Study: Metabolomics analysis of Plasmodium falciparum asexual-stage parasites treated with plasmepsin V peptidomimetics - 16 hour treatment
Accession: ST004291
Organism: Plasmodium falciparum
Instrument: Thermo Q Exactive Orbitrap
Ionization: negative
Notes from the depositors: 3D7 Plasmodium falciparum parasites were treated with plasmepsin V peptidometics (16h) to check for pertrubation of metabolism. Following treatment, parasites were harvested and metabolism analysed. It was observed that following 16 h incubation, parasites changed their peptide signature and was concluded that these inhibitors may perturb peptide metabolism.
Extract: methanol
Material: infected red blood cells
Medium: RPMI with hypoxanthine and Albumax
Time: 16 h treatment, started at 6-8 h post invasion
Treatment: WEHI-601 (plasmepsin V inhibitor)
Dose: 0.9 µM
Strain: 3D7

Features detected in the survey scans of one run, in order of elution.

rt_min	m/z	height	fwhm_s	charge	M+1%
4.31	586.364	1.8e5	16	-	-
4.31	327.117	1.4e5	18	-	-
4.31	526.293	1.2e5	9	-	-
4.31	462.300	1.0e5	11	-	-
4.31	222.077	9.8e4	8	-	-
4.31	478.199	9.0e4	10	-	-
4.31	235.170	8.1e4	8	-	-
4.31	607.343	7.5e4	10	-	-
4.31	485.264	4.5e4	14	-	-
4.33	488.359	2.7e5	18	-	-
4.33	604.325	2.1e5	15	-	-
4.33	524.277	1.8e5	11	-	-
4.33	813.544	1.4e5	6	-	-
4.33	188.922	1.3e5	19	-	-
4.33	572.343	1.2e5	12	-	-
4.33	613.394	1.1e5	17	-	-
4.33	441.864	8.5e4	12	-	-
4.33	672.471	4.4e4	7	-	-
4.34	715.472	2.4e5	12	-	-
4.34	540.330	2.4e5	15	1	17
4.34	437.267	1.7e5	15	-	-
4.34	341.114	1.4e5	6	-	-
4.34	459.249	9.3e4	9	-	-
4.34	628.324	9.0e4	6	-	-
4.34	801.512	8.9e4	10	-	-
4.34	484.328	7.6e4	13	-	-
4.34	877.697	7.3e4	19	-	-
4.34	819.630	5.5e4	18	-	-
4.34	487.271	5.1e4	10	-	-
4.34	673.635	4.5e4	13	-	-
4.36	464.315	2.0e5	19	-	-
4.36	690.323	1.9e5	17	1	23
4.36	238.596	1.5e5	6	-	-
4.36	435.252	1.4e5	14	-	-
4.36	188.963	6.7e4	7	-	-
4.36	228.951	5.6e4	7	-	-
4.36	208.051	4.8e4	10	-	-
4.37	606.340	2.7e5	17	-	-
4.37	662.291	1.7e5	16	-	-
4.37	666.324	1.4e5	8	-	-
4.37	688.308	9.0e4	8	-	-
4.37	562.276	7.5e4	14	-	-
4.37	482.255	6.6e4	12	-	-
4.39	578.309	2.3e5	15	-	-
4.39	480.309	2.3e5	15	1	39
4.39	277.018	1.9e5	10	-	-
4.39	165.041	1.8e5	16	-	-
4.39	498.261	1.3e5	9	-	-
4.39	584.260	1.3e5	8	-	-
4.39	489.363	1.2e5	17	-	-
4.39	568.363	8.6e4	15	-	-
4.41	570.339	2.4e5	15	-	-
4.41	242.176	2.2e5	7	-	-
4.41	409.236	1.8e5	16	-	-
4.41	448.307	1.5e5	8	-	-
4.41	502.291	1.3e5	17	-	-
4.41	736.538	1.3e5	6	-	-
4.41	398.328	1.2e5	14	-	-
4.41	606.242	1.2e5	6	-	-
4.41	457.234	8.6e4	13	-	-
4.41	860.545	8.5e4	7	-	-
4.41	143.102	5.4e4	7	-	-
4.42	436.283	2.4e5	17	-	-
4.42	431.219	1.1e5	11	-	-
4.42	536.260	9.3e4	7	-	-
4.42	701.518	8.6e4	7	-	-
4.42	886.556	7.3e4	22	-	-
4.42	297.125	7.2e4	7	-	-
4.44	144.111	2.6e5	19	-	-
4.44	526.317	1.8e5	12	-	-
4.44	544.310	1.1e5	9	-	-
4.44	684.273	9.8e4	9	-	-
4.44	570.380	7.6e4	10	-	-
4.44	622.611	4.7e4	10	-	-
4.44	481.233	4.6e4	13	-	-
4.44	168.962	4.5e4	6	-	-
4.45	474.261	1.6e5	14	-	-
4.45	238.109	1.4e5	7	-	-
4.45	554.310	8.2e4	14	-	-
4.45	957.656	7.9e4	9	-	-
4.45	571.342	4.5e4	8	-	-
4.47	298.114	1.0e5	11	-	-
4.47	542.309	9.6e4	9	-	-
4.48	357.084	2.6e5	8	-	-
4.48	381.203	1.8e5	21	-	-
4.48	542.347	1.7e5	12	-	-
4.48	527.319	8.6e4	9	-	-
4.48	558.244	8.1e4	16	-	-
4.48	239.075	7.4e4	5	-	-
4.48	688.496	7.2e4	11	-	-
4.48	122.000	4.6e4	19	-	-
4.50	299.104	1.3e5	10	-	-
4.50	266.067	1.2e5	5	-	-
4.50	271.167	8.9e4	7	-	-
4.50	100.974	7.5e4	6	-	-
4.51	397.075	1.1e5	6	-	-
4.51	848.670	8.2e4	13	-	-
4.53	353.112	8.4e4	6	-	-
4.54	171.103	2.8e5	12	-	-
4.54	141.092	1.6e5	14	-	-
4.54	675.651	7.2e4	6	-	-
4.56	268.606	1.3e5	7	2	28
4.56	213.113	1.1e5	5	-	-
4.56	262.606	1.0e5	5	-	-
4.56	863.567	5.9e4	21	-	-
4.58	260.590	1.6e5	6	-	-
4.58	224.057	1.4e5	12	-	-
4.58	271.108	1.3e5	8	-	-
4.58	215.129	7.2e4	9	-	-
4.59	145.087	2.0e5	6	-	-
4.59	667.423	1.9e5	9	2	82
4.59	210.041	1.2e5	5	-	-
4.59	526.220	1.1e5	6	-	-
4.59	789.549	1.1e5	6	-	-
4.59	783.461	8.6e4	6	-	-
4.59	153.092	7.5e4	6	-	-
4.59	872.595	6.1e4	7	-	-
4.61	192.067	2.5e5	19	-	-
4.61	120.046	1.9e5	5	-	-
4.61	217.043	1.2e5	4	-	-
4.62	154.087	2.2e5	6	-	-
4.62	254.590	1.3e5	5	-	-
4.62	127.077	1.1e5	8	-	-
4.64	241.145	2.3e5	4	-	-
4.64	173.118	2.0e5	5	-	-
4.64	189.113	1.7e5	4	-	-
4.64	129.056	1.5e5	4	-	-
4.64	579.275	1.5e5	5	-	-
4.64	194.082	1.5e5	4	-	-
4.64	373.141	1.3e5	4	-	-
4.64	227.093	1.1e5	5	-	-
4.64	201.113	1.0e5	4	-	-
4.64	169.087	8.9e4	6	-	-
4.64	480.175	6.3e4	4	-	-
4.64	162.056	4.8e4	7	-	-
4.65	256.083	2.6e5	5	-	-
4.65	143.071	2.4e5	4	-	-
4.65	193.051	2.3e5	5	-	-
4.65	157.087	2.2e5	5	-	-
4.65	557.294	2.0e5	5	-	-
4.65	187.098	1.9e5	7	-	-
4.65	185.082	1.8e5	4	-	-
4.65	227.129	1.8e5	4	-	-
4.65	226.109	1.5e5	5	-	-
4.65	173.082	1.5e5	4	-	-
4.65	407.146	1.5e5	4	-	-
4.65	203.093	1.4e5	7	-	-
4.65	198.077	1.4e5	3	-	-
4.65	199.097	1.3e5	3	-	-
4.65	157.051	1.3e5	6	-	-
4.65	377.135	1.2e5	6	-	-
4.65	215.093	1.1e5	3	-	-
4.65	175.098	7.8e4	6	-	-
4.65	380.257	4.9e4	4	-	-
4.65	226.073	4.8e4	6	-	-
4.65	189.077	4.7e4	14	-	-
4.67	389.136	2.3e5	4	-	-
4.67	170.082	1.5e5	4	-	-
4.67	171.066	1.2e5	6	-	-
4.67	261.137	1.1e5	5	-	-
4.67	217.108	1.0e5	7	-	-
4.67	272.907	5.1e4	9	-	-
4.68	96.970	1.0e5	6	-	-
4.68	957.655	9.3e4	7	-	-
4.70	224.166	2.0e5	12	-	-
4.70	124.972	1.7e5	15	-	-
4.70	100.978	8.7e4	7	-	-
4.70	228.088	7.8e4	5	-	-
4.71	848.669	7.7e4	12	-	-
4.73	714.510	2.3e5	25	-	-
4.73	695.511	1.1e5	9	1	41
4.73	122.954	1.0e5	7	-	-
4.73	760.756	7.9e4	10	-	-
4.74	524.869	7.5e4	10	-	-
4.76	188.957	2.2e5	125	-	-
4.76	102.990	1.3e5	45	-	-
4.76	122.977	1.3e5	6	-	-
4.76	100.992	8.1e4	8	-	-
4.78	442.864	1.2e5	8	-	-
4.78	838.561	8.2e4	10	-	-
4.79	187.007	2.0e5	31	-	-
4.79	294.179	7.2e4	13	-	-
4.81	146.980	1.1e5	28	-	-
4.81	188.912	1.1e5	7	-	-
4.81	377.983	9.2e4	10	-	-
4.81	290.029	8.7e4	12	-	-
4.82	359.125	2.0e5	13	-	-
4.82	715.512	1.1e5	9	-	-
4.82	168.962	1.1e5	22	-	-
4.82	379.889	7.9e4	7	-	-
4.84	983.672	1.2e5	3	-	-
4.84	179.059	1.1e5	8	-	-
4.84	826.731	8.7e4	19	-	-
4.84	164.964	8.0e4	15	-	-
4.85	185.971	2.3e5	108	-	-
4.85	368.885	1.6e5	12	-	-
4.85	100.978	1.1e5	16	-	-
4.89	167.961	1.8e5	121	-	-
4.89	163.964	1.0e5	11	-	-
4.89	100.973	8.6e4	4	-	-
4.89	141.982	8.6e4	8	-	-
4.89	849.606	8.0e4	7	-	-
4.90	188.916	1.1e5	38	-	-
4.90	652.791	7.9e4	13	-	-
4.90	170.997	7.2e4	8	-	-
4.92	666.281	8.5e4	5	-	-
4.92	791.595	8.1e4	42	-	-
4.92	156.943	7.7e4	6	-	-
4.93	169.098	1.9e5	57	-	-
4.93	143.035	1.1e5	16	-	-
4.95	377.135	7.3e4	10	-	-
4.95	269.928	7.0e4	18	-	-
4.96	101.989	1.7e5	45	-	-
4.96	749.763	7.6e4	10	-	-
4.98	228.908	1.9e5	43	-	-
4.98	294.869	1.1e5	9	-	-
4.98	206.930	1.0e5	10	-	-
4.98	873.378	8.8e4	5	-	-
4.98	158.989	6.9e4	8	-	-
4.99	222.915	9.2e4	5	-	-
5.01	643.799	7.9e4	10	-	-
5.03	568.833	2.0e5	171	-	-
5.03	188.906	1.6e5	16	-	-
5.03	122.982	1.2e5	8	-	-
5.03	719.765	7.7e4	6	-	-
5.03	100.998	7.1e4	7	-	-
5.04	188.968	1.6e5	8	-	-
5.04	473.859	1.2e5	8	-	-
5.04	228.969	1.1e5	21	-	-
5.04	122.950	1.1e5	8	-	-
5.04	100.996	8.0e4	10	-	-
5.04	100.972	7.7e4	6	-	-
5.06	206.047	1.2e5	38	-	-
5.06	100.974	7.5e4	7	-	-
5.07	508.836	8.6e4	9	-	-
5.07	225.149	4.5e4	8	-	-
5.09	700.530	8.1e4	29	-	-
5.10	739.264	6.8e4	8	-	-
5.10	926.536	5.8e4	6	-	-
5.12	524.869	7.8e4	6	-	-
5.14	313.918	2.2e5	90	-	-
5.14	312.011	1.1e5	10	-	-
5.14	469.340	4.3e4	21	-	-
5.15	123.902	1.4e5	45	-	-
5.15	707.770	1.1e5	4	-	-
5.15	125.900	1.1e5	7	-	-
5.15	769.773	7.5e4	9	-	-
5.17	507.835	1.8e5	44	-	-
5.17	186.972	1.5e5	89	-	-
5.17	122.960	1.1e5	29	-	-
5.17	290.932	7.1e4	5	-	-
5.17	103.040	7.0e4	16	-	-
5.17	91.638	5.4e4	20	-	-
5.18	601.806	1.2e5	9	-	-
5.18	866.719	9.4e4	9	-	-
5.18	557.843	6.9e4	22	-	-
5.20	886.728	1.0e5	7	-	-
5.21	749.764	9.4e4	9	-	-
5.21	747.789	8.7e4	6	-	-
5.21	580.318	8.6e4	8	-	-
5.21	560.317	8.0e4	10	-	-
5.21	777.568	7.1e4	8	-	-
5.23	100.979	1.0e5	5	-	-
5.25	188.954	2.0e5	78	-	-
5.25	833.745	8.1e4	29	-	-
5.25	739.263	7.6e4	10	-	-
5.25	1003.671	7.0e4	9	-	-
5.26	957.656	9.3e4	8	-	-
5.26	762.512	8.6e4	7	-	-
5.26	673.483	7.2e4	20	-	-
5.28	188.962	1.3e5	61	-	-
5.28	273.925	1.1e5	13	-	-
5.28	485.854	9.4e4	8	-	-
5.28	142.982	9.0e4	14	-	-
5.29	122.954	9.0e4	16	-	-
5.29	250.036	8.9e4	22	-	-
5.29	122.985	7.9e4	5	-	-
5.29	870.591	6.5e4	7	-	-
5.31	122.983	1.2e5	9	-	-
5.31	100.997	8.4e4	13	-	-
5.31	860.048	6.4e4	9	-	-
5.33	649.633	8.1e4	9	-	-
5.33	822.756	6.8e4	4	-	-
5.34	732.095	1.3e5	6	-	-
5.36	950.692	1.2e5	19	-	-
5.36	904.554	9.1e4	15	-	-
5.36	100.979	9.0e4	24	-	-
5.36	795.562	8.9e4	21	-	-
5.36	686.279	8.3e4	12	-	-
5.36	188.975	4.5e4	16	-	-
5.37	208.954	2.0e5	109	-	-
5.37	188.925	1.8e5	106	-	-
5.37	1116.639	7.4e4	3	-	-
5.37	848.669	7.0e4	12	-	-
5.39	613.299	1.1e5	5	-	-
5.40	983.673	1.5e5	7	-	-
5.40	537.833	1.1e5	7	-	-
5.40	838.060	9.0e4	18	-	-
5.40	188.967	7.9e4	8	-	-
5.42	314.918	1.2e5	79	-	-
5.42	122.976	1.0e5	5	-	-
5.42	122.951	7.8e4	22	-	-
5.42	772.247	7.0e4	26	-	-
5.42	780.588	6.9e4	25	-	-
5.42	129.092	6.7e4	8	-	-
5.44	188.911	1.4e5	21	-	-
5.44	767.416	1.2e5	18	-	-
5.44	441.891	6.8e4	18	1	40
5.45	895.374	7.6e4	8	-	-
5.45	228.969	7.6e4	7	-	-
5.47	873.382	9.9e4	18	-	-
5.48	145.979	1.6e5	65	-	-
5.48	123.902	1.1e5	11	-	-
5.48	736.797	9.4e4	6	-	-
5.48	1003.671	8.4e4	13	-	-
5.48	812.540	7.3e4	9	-	-
5.48	185.112	6.7e4	5	-	-
5.50	825.730	1.9e5	153	-	-
5.52	402.872	2.2e5	141	-	-
5.52	758.769	8.5e4	11	-	-
5.52	769.771	8.1e4	6	-	-
5.52	560.317	7.9e4	6	-	-
5.52	239.140	7.2e4	5	-	-
5.53	453.850	2.3e5	148	-	-
5.53	100.979	7.6e4	8	-	-
5.53	746.753	7.3e4	8	-	-
5.53	122.985	5.9e4	4	-	-
5.55	747.788	7.6e4	8	-	-
5.56	886.729	9.0e4	6	-	-
5.56	754.420	8.1e4	10	-	-
5.56	835.533	8.1e4	9	-	-
5.58	754.085	1.3e5	26	-	-
5.58	1116.636	7.9e4	8	-	-
5.58	825.229	6.4e4	35	-	-
5.60	764.568	1.2e5	47	-	-
5.60	122.977	1.1e5	20	-	-
5.60	716.789	9.2e4	11	-	-
5.60	144.987	4.7e4	8	-	-
5.61	749.763	1.2e5	8	-	-
5.61	420.877	6.7e4	13	-	-
5.61	800.775	6.5e4	18	-	-
5.61	599.833	6.0e4	11	-	-
5.61	325.904	5.6e4	47	-	-
5.64	122.977	1.1e5	9	-	-
5.64	895.653	6.1e4	9	-	-
5.66	495.842	1.2e5	5	-	-
5.66	739.762	8.1e4	5	-	-
5.66	718.534	7.4e4	22	-	-
5.66	513.329	6.7e4	13	-	-
5.66	580.814	6.0e4	10	-	-
5.68	826.731	1.0e5	6	-	-
5.68	719.766	9.4e4	11	-	-
5.68	705.799	8.9e4	8	-	-
5.68	800.509	8.9e4	8	-	-
5.68	777.568	8.2e4	8	-	-
5.69	614.802	1.1e5	18	-	-
5.69	129.056	5.1e4	20	-	-
5.71	674.799	1.5e5	6	-	-
5.71	928.718	5.8e4	12	-	-
5.72	780.590	6.4e4	24	-	-
5.74	526.832	1.9e5	54	-	-
5.74	904.555	6.7e4	10	-	-
5.74	630.833	6.4e4	6	-	-
5.76	719.264	1.5e5	8	-	-
5.77	958.660	8.2e4	5	-	-
5.77	889.704	7.2e4	8	-	-
5.77	849.605	5.5e4	11	-	-
5.79	188.906	9.8e4	18	-	-
5.79	739.262	9.1e4	8	-	-
5.79	652.789	7.6e4	17	-	-
5.79	100.993	6.4e4	7	-	-
5.79	769.771	6.2e4	7	-	-
5.79	686.781	6.2e4	11	-	-
5.80	732.093	1.5e5	10	-	-
5.80	100.979	9.5e4	30	-	-
5.80	758.774	8.9e4	5	-	-
5.80	844.574	6.6e4	9	-	-
5.80	878.705	6.0e4	13	-	-
5.82	303.909	1.6e5	4	-	-
5.82	749.765	9.6e4	16	-	-
5.84	745.559	9.7e4	14	-	-
5.84	779.582	8.6e4	14	-	-
5.84	666.783	7.5e4	8	-	-
5.84	207.139	6.3e4	12	-	-
5.84	269.928	6.3e4	11	-	-
5.84	122.951	5.5e4	18	-	-
5.85	122.958	1.2e5	18	-	-
5.85	861.672	1.0e5	14	-	-
5.87	228.908	1.5e5	73	-	-
5.87	188.968	1.3e5	7	-	-
5.87	228.969	9.8e4	10	-	-
5.87	228.888	8.6e4	11	-	-
5.87	122.982	8.2e4	4	-	-
5.87	736.798	7.4e4	14	-	-
5.87	100.997	6.4e4	12	-	-
5.88	887.690	7.8e4	5	-	-
5.90	590.815	2.4e5	176	-	-
5.90	710.119	7.1e4	16	-	-
5.90	765.576	6.5e4	7	-	-
5.90	960.673	5.7e4	22	-	-
